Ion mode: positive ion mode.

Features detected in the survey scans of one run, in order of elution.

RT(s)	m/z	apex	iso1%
311	520.029	4.0e1	-
312	437.067	1.2e2	33
312	384.156	1.2e2	-
312	518.032	9.6e1	-
312	188.117	7.9e1	-
312	408.111	6.0e1	-
312	124.116	5.6e1	-
312	204.092	4.0e1	-
312	238.099	8.5e1	-
318	487.134	3.9e1	-
319	237.118	5.6e1	-
320	747.320	7.2e1	-
321	840.333	4.8e1	34
325	1203.395	1.6e2	50
325	441.062	5.1e1	-
325	465.098	1.5e2	21
325	207.071	1.2e2	-
325	624.223	1.0e2	-
325	692.107	7.4e1	52
325	559.160	6.3e1	-
325	369.127	5.8e1	-
325	611.207	3.9e1	-
325	578.195	3.8e1	-
325	638.249	3.6e1	-
326	610.211	8.7e1	-
326	557.164	4.1e1	-
326	182.983	4.6e1	-
330	524.177	4.2e1	-
330	154.996	4.7e1	-
331	610.203	3.7e1	-
332	102.017	5.6e1	-
333	130.013	7.1e1	-
342	182.981	3.9e1	-
342	576.182	3.8e1	-
343	207.165	4.9e1	-
343	665.290	4.6e1	-
344	617.146	5.6e1	-
345	646.099	6.9e1	-
345	592.177	1.4e2	-
345	207.070	1.2e2	12
345	351.112	7.4e1	-
345	647.109	5.3e1	-
345	615.178	5.0e1	-
345	309.229	4.1e1	-
346	747.322	5.2e1	-
346	441.053	3.7e1	-
346	154.993	5.3e1	-
346	841.305	4.5e1	-
347	102.019	5.2e1	-
349	102.018	4.4e1	-
351	154.996	5.5e1	-
353	420.150	6.8e1	-
353	380.160	4.9e1	-
353	767.133	3.9e1	-
353	1010.167	3.7e1	-
353	252.114	1.5e2	-
353	478.127	1.1e2	-
353	891.279	5.3e1	-
353	1025.167	3.5e1	-
354	202.132	1.5e2	17
354	434.079	1.4e2	18
354	502.084	8.8e1	-
354	955.234	8.1e1	-
354	531.043	6.9e1	-
354	436.109	5.0e1	-
354	979.185	4.8e1	-
354	1026.174	4.6e1	-
354	170.104	4.6e1	-
354	1009.143	4.4e1	-
354	121.104	4.2e1	-
354	672.152	4.1e1	-
354	414.165	1.4e2	29
354	892.292	5.4e1	-
355	766.133	9.1e1	-
355	524.137	8.3e1	-
355	516.077	7.0e1	-
355	186.136	6.0e1	-
355	454.089	5.6e1	-
357	575.170	5.0e1	-
357	635.272	7.8e1	35
360	325.114	3.5e1	-
361	186.961	9.8e1	-
362	102.016	4.6e1	-
363	186.963	9.4e1	-
364	128.956	9.1e1	-
366	182.983	3.8e1	-
369	154.992	5.3e1	-
369	111.987	4.1e1	-
369	182.978	3.9e1	-
370	575.178	1.3e2	35
371	823.343	4.1e1	-
373	143.044	3.6e1	-
381	543.211	9.1e1	38
382	525.204	5.0e1	-
382	154.992	5.3e1	-
383	102.017	5.2e1	-
388	369.119	3.7e1	-
389	154.994	5.8e1	-
391	102.021	5.2e1	-
396	154.991	5.9e1	-
398	186.963	1.1e2	-
399	111.987	4.6e1	-
400	130.971	1.3e2	-
400	647.270	3.6e1	-
401	182.981	4.5e1	-
403	169.984	4.0e1	-
407	102.020	5.3e1	-
409	158.008	1.3e2	-
410	182.984	4.2e1	-
414	154.995	6.3e1	-
418	182.981	4.7e1	-
418	159.970	4.3e1	-
420	102.019	4.9e1	-
424	111.983	3.7e1	-
427	111.988	4.1e1	-
430	130.013	8.3e1	-
434	102.017	5.5e1	-
435	143.045	3.5e1	-
436	111.990	4.3e1	-
437	141.965	8.5e1	-
439	226.184	5.4e1	-
445	111.989	4.7e1	-
446	169.982	4.2e1	-
447	182.985	4.4e1	-
447	154.995	5.4e1	-
451	182.982	4.2e1	-
452	115.969	3.7e1	-
455	128.956	1.1e2	-
461	171.996	3.6e1	-
463	102.018	6.3e1	-
463	111.986	4.8e1	-
470	154.993	5.8e1	-
475	154.996	5.3e1	-
478	169.984	3.8e1	-
478	184.991	3.7e1	-
479	317.058	3.6e1	-
479	482.224	7.7e1	24
480	518.108	4.4e1	-
481	111.988	4.0e1	-
482	141.964	9.3e1	10
486	182.985	4.7e1	-
490	111.985	4.3e1	-
490	182.980	5.5e1	-
491	228.202	8.2e1	-
492	171.997	3.9e1	-
493	102.018	5.1e1	-
493	154.993	4.9e1	-
493	111.988	3.7e1	-
495	154.997	5.9e1	-
501	154.997	5.4e1	-
504	182.984	4.5e1	-
504	228.202	4.3e1	-
507	186.963	1.4e2	-
507	154.993	6.3e1	-
508	159.970	3.9e1	-
509	159.973	3.9e1	-
511	184.986	3.5e1	-
511	169.983	3.8e1	-
512	182.982	4.7e1	-
515	102.015	3.9e1	-
516	154.995	5.3e1	-
518	128.956	9.2e1	-
518	111.988	4.6e1	-
522	102.016	4.0e1	-
522	115.970	3.5e1	-
529	154.994	5.7e1	-
530	102.016	4.4e1	-
531	171.996	3.5e1	-
534	182.983	4.0e1	-
534	111.988	3.8e1	-
537	267.130	1.4e2	-
537	425.137	6.9e1	-
537	281.108	6.6e1	-
537	474.250	1.6e2	32
537	121.069	1.2e2	12
537	432.242	1.1e2	30
537	369.178	6.8e1	-
537	487.104	5.7e1	-
537	489.111	3.6e1	-
538	466.227	1.2e2	-
538	486.099	9.4e1	-
538	409.169	9.0e1	-
538	455.223	3.8e1	-
538	425.142	7.4e1	-
538	154.996	5.6e1	-
540	419.229	9.3e1	23
544	182.982	4.4e1	-
546	486.106	4.6e1	-
548	404.215	1.2e2	-
549	790.374	3.8e1	-
549	432.240	7.8e1	34
550	267.127	6.7e1	-
551	404.211	9.6e1	-
552	474.248	6.9e1	-
552	111.989	3.6e1	-
553	169.986	3.8e1	-
554	154.996	5.0e1	-
554	432.244	8.4e1	-
557	102.017	4.3e1	-
557	486.098	3.6e1	-
